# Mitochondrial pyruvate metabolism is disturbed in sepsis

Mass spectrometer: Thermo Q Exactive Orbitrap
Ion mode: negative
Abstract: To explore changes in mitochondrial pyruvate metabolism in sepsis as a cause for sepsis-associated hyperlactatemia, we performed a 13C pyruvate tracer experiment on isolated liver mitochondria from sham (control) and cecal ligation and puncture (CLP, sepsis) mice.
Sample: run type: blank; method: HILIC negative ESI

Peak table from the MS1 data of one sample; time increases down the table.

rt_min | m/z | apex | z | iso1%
24.39 | 588.350 | 1.8e6 | - | -
24.40 | 510.363 | 2.4e6 | - | -
24.40 | 299.196 | 2.1e6 | - | -
24.42 | 262.144 | 1.3e6 | - | -
24.42 | 513.345 | 1.2e6 | - | -
24.43 | 575.390 | 1.6e6 | - | -
24.43 | 359.225 | 1.2e6 | - | -
24.44 | 509.360 | 8.5e6 | - | -
24.44 | 223.145 | 3.9e6 | - | -
24.44 | 481.328 | 3.1e6 | - | -
24.45 | 512.342 | 7.8e6 | - | -
24.45 | 574.387 | 4.3e6 | - | -
24.45 | 344.261 | 2.9e6 | - | -
24.45 | 283.202 | 1.4e6 | - | -
24.45 | 301.212 | 1.3e6 | - | -
24.45 | 236.092 | 1.1e6 | - | -
24.46 | 212.165 | 1.2e7 | - | -
24.46 | 186.113 | 2.9e6 | - | -
24.46 | 338.268 | 2.1e6 | - | -
24.46 | 195.102 | 1.1e6 | - | -
24.47 | 347.232 | 4.7e6 | - | -
24.47 | 199.134 | 4.6e6 | - | -
24.47 | 327.191 | 3.9e6 | - | -
24.47 | 191.108 | 2.8e6 | - | -
24.47 | 265.131 | 1.5e6 | - | -
24.48 | 354.190 | 7.2e6 | - | -
24.48 | 251.176 | 4.8e6 | - | -
24.49 | 156.106 | 3.0e6 | - | -
24.49 | 182.118 | 2.4e6 | - | -
24.49 | 308.149 | 1.9e6 | - | -
24.50 | 289.165 | 3.1e6 | - | -
24.51 | 341.279 | 1.5e6 | - | -
24.51 | 407.254 | 1.4e6 | - | -
24.52 | 343.258 | 1.5e7 | - | -
24.52 | 210.113 | 3.3e6 | - | -
24.52 | 330.190 | 3.0e6 | - | -
24.52 | 226.140 | 1.8e6 | - | -
24.52 | 237.149 | 1.6e6 | - | -
24.52 | 248.165 | 1.3e6 | - | -
24.52 | 485.323 | 1.2e6 | - | -
24.53 | 284.222 | 3.4e6 | - | -
24.53 | 370.258 | 3.2e6 | - | -
24.53 | 292.154 | 2.8e6 | - | -
24.53 | 340.284 | 1.4e6 | - | -
24.53 | 355.193 | 1.3e6 | - | -
24.54 | 258.170 | 1.4e7 | 1 | 14
24.54 | 471.307 | 2.9e6 | 1 | 26
24.54 | 225.160 | 2.5e6 | - | -
24.54 | 267.207 | 2.4e6 | - | -
24.54 | 495.307 | 1.5e6 | - | -
24.55 | 312.126 | 9.8e6 | 1 | 16
24.55 | 385.269 | 4.1e6 | 1 | 26
24.55 | 367.295 | 1.7e6 | - | -
24.56 | 244.155 | 8.6e6 | - | -
24.56 | 224.129 | 8.5e6 | 1 | 13
24.56 | 234.113 | 3.8e6 | - | -
24.56 | 308.149 | 2.3e6 | - | -
24.56 | 301.248 | 1.5e6 | - | -
24.57 | 494.359 | 1.3e6 | - | -
24.58 | 225.113 | 1.3e6 | - | -
24.58 | 529.349 | 1.1e6 | - | -
24.59 | 320.162 | 3.2e6 | - | -
24.59 | 344.977 | 1.9e6 | - | -
24.60 | 306.181 | 4.3e6 | - | -
24.61 | 566.454 | 1.3e7 | 1 | 35
24.61 | 512.323 | 1.3e6 | - | -
24.62 | 328.175 | 5.1e6 | - | -
24.62 | 166.124 | 3.9e6 | - | -
24.62 | 156.106 | 3.7e6 | - | -
24.62 | 171.103 | 3.6e6 | - | -
24.62 | 267.170 | 2.0e6 | - | -
24.62 | 117.067 | 1.6e6 | - | -
24.62 | 426.285 | 1.2e6 | - | -
24.63 | 507.344 | 2.8e6 | - | -
24.64 | 183.139 | 9.0e6 | 1 | 13
24.64 | 310.165 | 7.9e6 | - | -
24.64 | 455.312 | 3.5e6 | 1 | 30
24.64 | 454.280 | 3.3e6 | 1 | 29
24.64 | 456.296 | 2.7e6 | 1 | 30
24.64 | 140.145 | 2.4e6 | - | -
24.64 | 313.176 | 1.5e6 | - | -
24.64 | 470.323 | 1.5e6 | - | -
24.65 | 213.149 | 5.7e6 | - | -
24.66 | 113.097 | 2.1e6 | - | -
24.66 | 483.307 | 1.9e6 | - | -
24.66 | 567.439 | 1.5e6 | - | -
24.66 | 422.290 | 1.3e6 | - | -
24.67 | 132.923 | 2.7e6 | - | -
24.67 | 157.100 | 2.0e6 | - | -
24.67 | 514.339 | 1.9e6 | - | -
24.67 | 131.944 | 1.9e6 | - | -
24.67 | 158.110 | 1.7e6 | - | -
24.67 | 200.165 | 1.2e6 | - | -
24.68 | 243.171 | 1.5e7 | - | -
24.68 | 370.185 | 4.5e6 | - | -
24.68 | 255.207 | 1.6e6 | - | -
24.68 | 241.108 | 1.2e6 | - | -
24.69 | 241.144 | 1.6e6 | - | -
24.70 | 569.454 | 2.5e6 | 1 | 33
24.70 | 583.397 | 1.6e6 | - | -
24.70 | 526.339 | 1.3e6 | - | -
24.72 | 156.100 | 3.6e6 | - | -
24.72 | 528.354 | 2.6e6 | - | -
24.72 | 169.087 | 2.1e6 | - | -
24.72 | 311.168 | 1.4e6 | - | -
24.72 | 143.099 | 1.2e6 | - | -
24.72 | 322.127 | 1.1e6 | - | -
24.72 | 229.138 | 1.1e6 | - | -
24.73 | 182.155 | 9.6e6 | 1 | 13
24.73 | 340.138 | 6.8e6 | - | -
24.73 | 340.175 | 4.2e6 | - | -
24.73 | 138.092 | 4.2e6 | - | -
24.73 | 610.407 | 2.1e6 | - | -
24.73 | 481.401 | 2.1e6 | - | -
24.73 | 638.511 | 1.4e6 | - | -
24.73 | 86.061 | 1.1e6 | - | -
24.74 | 597.412 | 2.4e6 | 1 | 35
24.74 | 595.397 | 1.5e6 | - | -
24.74 | 303.199 | 1.2e6 | - | -
24.75 | 155.002 | 2.1e6 | - | -
24.75 | 267.142 | 1.8e6 | - | -
24.75 | 181.123 | 1.2e6 | - | -
24.76 | 220.097 | 3.2e6 | - | -
24.76 | 116.921 | 2.8e6 | - | -
24.76 | 231.160 | 1.7e6 | - | -
24.76 | 316.175 | 1.3e6 | - | -
24.77 | 324.144 | 6.6e6 | 1 | 18
24.77 | 300.208 | 1.4e6 | - | -
24.78 | 274.165 | 2.9e6 | - | -
24.78 | 280.182 | 1.4e6 | - | -
24.80 | 266.139 | 1.1e7 | - | -
24.80 | 308.149 | 2.7e6 | - | -
24.80 | 556.361 | 2.5e6 | - | -
24.80 | 141.095 | 1.9e6 | - | -
24.81 | 628.418 | 1.6e6 | - | -
24.82 | 186.077 | 4.9e6 | - | -
24.82 | 168.067 | 2.3e6 | - | -
24.82 | 431.228 | 1.4e6 | - | -
24.83 | 329.207 | 7.7e6 | - | -
24.83 | 100.934 | 7.3e6 | - | -
24.83 | 237.160 | 2.1e6 | - | -
24.83 | 581.418 | 1.7e6 | - | -
24.84 | 312.180 | 2.0e7 | - | -
24.84 | 296.149 | 9.9e6 | 1 | 16
24.84 | 173.118 | 2.2e6 | - | -
24.85 | 130.944 | 1.4e7 | - | -
24.85 | 340.303 | 3.9e6 | - | -
24.85 | 178.124 | 1.4e6 | - | -
24.85 | 512.359 | 1.3e6 | - | -
24.86 | 115.921 | 2.2e7 | - | -
24.86 | 318.182 | 2.5e6 | - | -
24.86 | 280.199 | 2.1e6 | - | -
24.86 | 330.210 | 1.4e6 | - | -
24.86 | 113.926 | 1.2e6 | - | -
24.87 | 509.360 | 9.3e6 | 1 | 30
24.87 | 313.184 | 3.1e6 | - | -
24.88 | 144.111 | 4.2e6 | - | -
24.88 | 424.305 | 2.3e6 | - | -
24.88 | 357.310 | 2.1e6 | - | -
24.88 | 278.139 | 1.7e6 | - | -
24.88 | 307.238 | 1.6e6 | - | -
24.88 | 281.188 | 1.4e6 | - | -
24.88 | 373.233 | 1.4e6 | - | -
24.89 | 256.118 | 7.1e6 | 1 | 13
24.89 | 341.206 | 4.5e6 | 1 | 17
24.89 | 511.375 | 3.5e6 | 1 | 31
24.89 | 306.133 | 3.3e6 | - | -
24.89 | 375.277 | 2.6e6 | - | -
24.89 | 284.213 | 1.5e6 | - | -
24.90 | 323.196 | 2.0e6 | - | -
24.90 | 568.470 | 1.3e6 | - | -
24.91 | 236.096 | 4.3e6 | - | -
24.91 | 206.155 | 1.3e6 | - | -
24.92 | 339.300 | 1.9e7 | - | -
24.92 | 347.232 | 1.2e7 | 1 | 21
24.92 | 407.254 | 3.2e6 | 1 | 27
24.92 | 170.082 | 2.8e6 | - | -
24.92 | 153.092 | 2.8e6 | - | -
24.92 | 352.175 | 2.1e6 | - | -
24.92 | 345.201 | 1.5e6 | - | -
24.92 | 551.370 | 1.2e6 | - | -
24.93 | 343.230 | 1.0e7 | - | -
24.93 | 253.168 | 3.4e6 | - | -
24.93 | 540.374 | 1.3e6 | - | -
24.93 | 267.134 | 1.3e6 | - | -
24.93 | 299.160 | 1.1e6 | - | -
24.94 | 222.113 | 4.4e6 | - | -
24.94 | 280.182 | 1.8e6 | - | -
24.95 | 142.124 | 2.0e7 | 1 | 8
24.95 | 314.196 | 7.6e6 | - | -
24.95 | 225.149 | 3.6e6 | - | -
24.95 | 255.171 | 2.7e6 | - | -
24.95 | 269.150 | 1.6e6 | - | -
24.95 | 82.030 | 1.5e6 | - | -
24.95 | 586.371 | 1.5e6 | - | -
24.95 | 172.134 | 1.2e6 | - | -
24.96 | 285.181 | 7.4e6 | - | -
24.96 | 596.465 | 2.0e6 | - | -
24.96 | 199.145 | 1.7e6 | - | -
24.96 | 338.159 | 1.6e6 | - | -
24.97 | 321.180 | 4.8e6 | 1 | 20
24.97 | 539.370 | 4.2e6 | - | -
24.97 | 165.128 | 1.4e6 | - | -
24.98 | 184.170 | 7.2e6 | 1 | 12
24.98 | 252.196 | 6.7e6 | - | -
24.98 | 413.264 | 4.1e6 | - | -
24.98 | 277.191 | 3.3e6 | - | -
24.98 | 227.140 | 1.8e6 | - | -
24.98 | 555.366 | 1.7e6 | - | -
24.98 | 315.199 | 1.5e6 | - | -
24.98 | 327.264 | 1.3e6 | - | -
24.98 | 226.132 | 1.2e6 | - | -
24.98 | 537.354 | 1.2e6 | - | -
24.99 | 303.228 | 6.5e6 | - | -
24.99 | 128.072 | 3.6e6 | - | -
24.99 | 140.108 | 2.9e6 | - | -
24.99 | 285.217 | 2.1e6 | - | -
24.99 | 286.184 | 1.4e6 | - | -
24.99 | 299.168 | 1.2e6 | - | -
24.99 | 113.061 | 1.2e6 | - | -
24.99 | 374.217 | 1.1e6 | - | -
25.00 | 209.118 | 4.1e6 | - | -
25.00 | 99.926 | 1.8e6 | - | -
25.00 | 167.071 | 1.3e6 | - | -
25.01 | 322.164 | 4.0e6 | 1 | 23
25.01 | 393.201 | 2.5e6 | - | -
25.02 | 552.365 | 2.7e6 | 1 | 37
25.02 | 298.237 | 1.5e6 | - | -
25.03 | 513.318 | 1.2e6 | - | -
25.04 | 239.176 | 4.5e6 | - | -
25.04 | 372.322 | 1.8e6 | - | -
25.04 | 522.355 | 1.6e6 | - | -
25.04 | 349.211 | 1.3e6 | - | -
25.05 | 252.160 | 9.0e6 | - | -
25.05 | 180.103 | 1.6e6 | - | -
25.05 | 302.232 | 1.4e6 | - | -
25.06 | 304.231 | 1.2e6 | - | -
25.06 | 279.170 | 1.2e6 | - | -
25.07 | 224.165 | 7.9e6 | 1 | 15
25.07 | 187.134 | 2.1e6 | - | -
25.07 | 356.169 | 1.7e6 | - | -
25.08 | 265.155 | 1.2e6 | - | -
25.09 | 282.170 | 1.7e7 | 1 | 14
25.09 | 239.148 | 1.5e6 | - | -
25.09 | 570.386 | 1.2e6 | - | -
25.10 | 357.237 | 1.3e7 | - | -
25.10 | 214.181 | 2.3e6 | - | -
25.10 | 362.195 | 1.7e6 | - | -
25.11 | 280.154 | 5.6e6 | 1 | 21
25.11 | 265.131 | 2.7e6 | - | -
25.11 | 401.265 | 2.0e6 | - | -
25.12 | 209.105 | 7.0e6 | 1 | 14
25.12 | 367.295 | 5.1e6 | 1 | 22
25.12 | 201.149 | 3.7e6 | - | -
25.12 | 324.180 | 3.3e6 | - | -
25.12 | 194.155 | 2.4e6 | - | -
25.12 | 282.198 | 2.3e6 | - | -
25.12 | 372.201 | 2.3e6 | - | -
25.12 | 325.175 | 1.5e6 | - | -
25.12 | 194.082 | 1.5e6 | - | -
25.12 | 385.233 | 1.2e6 | - | -
25.12 | 265.191 | 1.1e6 | - | -
25.13 | 308.185 | 1.0e7 | 1 | 17
25.13 | 569.381 | 3.5e6 | - | -
25.13 | 294.134 | 2.4e6 | - | -
25.13 | 348.193 | 1.2e6 | - | -
25.14 | 284.186 | 1.5e7 | - | -
25.14 | 358.241 | 2.5e6 | - | -
25.14 | 320.185 | 2.1e6 | - | -
25.14 | 597.413 | 1.3e6 | - | -
25.15 | 625.444 | 7.3e6 | 1 | 37
25.15 | 341.214 | 6.4e6 | - | -
25.15 | 301.212 | 6.1e6 | 1 | 17
25.15 | 384.238 | 4.6e6 | 1 | 22
25.15 | 136.077 | 1.5e6 | - | -
25.16 | 207.150 | 4.2e6 | - | -
25.16 | 315.227 | 2.4e6 | - | -
25.16 | 320.233 | 1.3e6 | - | -
25.16 | 227.184 | 1.1e6 | - | -
25.17 | 241.192 | 5.1e6 | - | -
25.17 | 344.170 | 3.5e6 | - | -
25.17 | 304.195 | 3.0e6 | - | -
25.17 | 609.413 | 1.3e6 | - | -
25.18 | 98.061 | 2.3e7 | - | -
25.18 | 285.189 | 2.7e6 | - | -
25.18 | 595.433 | 1.9e6 | - | -
25.19 | 243.171 | 1.7e7 | 1 | 14
25.19 | 208.101 | 2.8e6 | - | -
25.19 | 220.134 | 2.6e6 | - | -
25.19 | 390.191 | 1.6e6 | - | -
25.19 | 328.248 | 1.5e6 | - | -
25.19 | 608.428 | 1.2e6 | - | -
25.20 | 303.191 | 1.7e7 | - | -
25.20 | 284.149 | 1.4e7 | 1 | 16
25.20 | 226.181 | 7.1e6 | - | -
25.20 | 264.160 | 3.4e6 | - | -
25.20 | 151.076 | 2.4e6 | - | -
25.20 | 305.222 | 2.0e6 | - | -
25.20 | 285.254 | 1.8e6 | - | -
25.20 | 345.274 | 1.4e6 | - | -
25.20 | 99.065 | 1.4e6 | - | -
25.20 | 579.402 | 1.2e6 | - | -
25.22 | 288.181 | 1.8e7 | 1 | 17
25.22 | 570.413 | 2.1e6 | - | -
25.22 | 356.262 | 1.9e6 | - | -
25.22 | 581.418 | 1.3e6 | - | -
25.23 | 597.449 | 1.8e6 | - | -
25.23 | 253.163 | 1.4e6 | - | -
25.24 | 297.217 | 9.9e6 | 1 | 19
25.24 | 143.071 | 2.6e6 | - | -
25.24 | 270.243 | 1.3e6 | - | -
25.25 | 317.206 | 1.1e7 | 1 | 16
25.25 | 411.322 | 4.4e6 | 1 | 22
25.25 | 223.145 | 3.9e6 | - | -
25.25 | 342.190 | 3.3e6 | - | -
25.25 | 355.295 | 3.1e6 | - | -
25.26 | 355.258 | 8.8e6 | - | -
25.26 | 185.118 | 1.3e6 | - | -
25.28 | 257.186 | 2.3e7 | 1 | 15
25.28 | 85.030 | 6.3e6 | - | -
25.29 | 312.126 | 7.4e6 | 1 | 17
25.29 | 344.261 | 4.8e6 | - | -
25.29 | 236.201 | 3.4e6 | - | -
25.29 | 536.370 | 2.3e6 | - | -
25.29 | 510.363 | 1.4e6 | - | -
25.29 | 377.207 | 1.2e6 | - | -
25.30 | 171.150 | 1.1e7 | 1 | 10
25.31 | 413.301 | 6.2e6 | 1 | 25
25.31 | 553.386 | 5.8e6 | 1 | 27
25.31 | 524.407 | 3.1e6 | 1 | 33
25.31 | 606.485 | 2.9e6 | - | -
25.31 | 537.354 | 2.9e6 | 1 | 39
25.31 | 484.339 | 2.7e6 | - | -
25.31 | 538.386 | 2.1e6 | 1 | 38
25.31 | 521.360 | 1.9e6 | - | -
25.31 | 554.381 | 1.4e6 | - | -
25.31 | 240.152 | 1.3e6 | - | -
25.32 | 154.124 | 4.7e6 | - | -
25.32 | 787.630 | 2.1e6 | 1 | 48
25.32 | 596.465 | 1.7e6 | - | -
25.32 | 550.386 | 1.3e6 | - | -
25.33 | 498.354 | 1.4e7 | 1 | 28
25.33 | 469.328 | 2.5e6 | - | -
25.33 | 541.386 | 2.3e6 | 1 | 38
25.33 | 467.312 | 1.7e6 | - | -
25.33 | 241.157 | 1.4e6 | - | -
25.33 | 503.310 | 1.3e6 | - | -
25.33 | 402.212 | 1.2e6 | - | -
25.33 | 512.379 | 1.2e6 | - | -
25.34 | 523.375 | 1.8e7 | 1 | 33
25.34 | 481.328 | 1.2e7 | 1 | 24
25.34 | 642.299 | 1.9e6 | 1 | 45
25.34 | 607.489 | 1.1e6 | - | -
25.35 | 184.170 | 9.3e6 | 1 | 12
25.36 | 581.473 | 1.3e6 | - | -
25.37 | 233.118 | 1.6e7 | - | -
25.37 | 511.375 | 3.7e6 | - | -
25.37 | 199.153 | 1.7e6 | - | -
25.38 | 272.149 | 3.1e6 | - | -
25.38 | 291.170 | 1.8e6 | - | -
25.39 | 330.227 | 6.6e6 | 1 | 20
25.39 | 580.470 | 3.7e6 | - | -
25.39 | 213.149 | 3.9e6 | - | -
25.39 | 234.121 | 2.3e6 | - | -
25.39 | 575.418 | 2.3e6 | - | -
25.40 | 198.150 | 1.4e7 | - | -
25.40 | 126.092 | 1.1e6 | - | -
25.41 | 139.076 | 4.1e6 | - | -
25.41 | 209.154 | 1.5e6 | - | -
25.42 | 325.212 | 4.7e6 | - | -
25.42 | 253.144 | 3.7e6 | - | -
25.42 | 540.402 | 2.0e6 | 1 | 36
25.43 | 284.131 | 5.6e6 | 1 | 16
25.43 | 315.180 | 2.3e6 | - | -
25.44 | 329.232 | 1.3e6 | - | -
25.45 | 350.232 | 5.4e6 | 1 | 22
25.45 | 423.249 | 1.7e6 | - | -
25.45 | 553.349 | 1.4e6 | - | -
25.46 | 323.269 | 1.2e6 | - | -
25.47 | 627.532 | 2.3e6 | - | -
25.47 | 386.253 | 1.2e6 | - | -
25.48 | 142.087 | 3.6e6 | - | -
25.49 | 260.165 | 4.4e6 | - | -
25.50 | 258.170 | 4.6e6 | - | -
25.51 | 266.212 | 2.1e6 | - | -
25.51 | 321.217 | 1.4e6 | - | -
25.51 | 320.198 | 1.3e6 | - | -
25.52 | 299.233 | 6.5e6 | 1 | 20
25.52 | 351.263 | 3.3e6 | - | -
25.52 | 187.134 | 2.1e6 | - | -
25.54 | 339.227 | 9.0e6 | - | -
25.54 | 216.160 | 1.7e6 | - | -
25.55 | 297.181 | 1.5e6 | - | -
25.56 | 267.207 | 3.7e6 | - | -
25.57 | 127.113 | 1.9e6 | - | -
25.57 | 263.164 | 1.6e6 | - | -
25.57 | 375.191 | 1.2e6 | - | -
25.58 | 415.316 | 3.6e6 | - | -
25.58 | 340.230 | 1.7e6 | - | -
25.58 | 264.244 | 1.6e6 | - | -
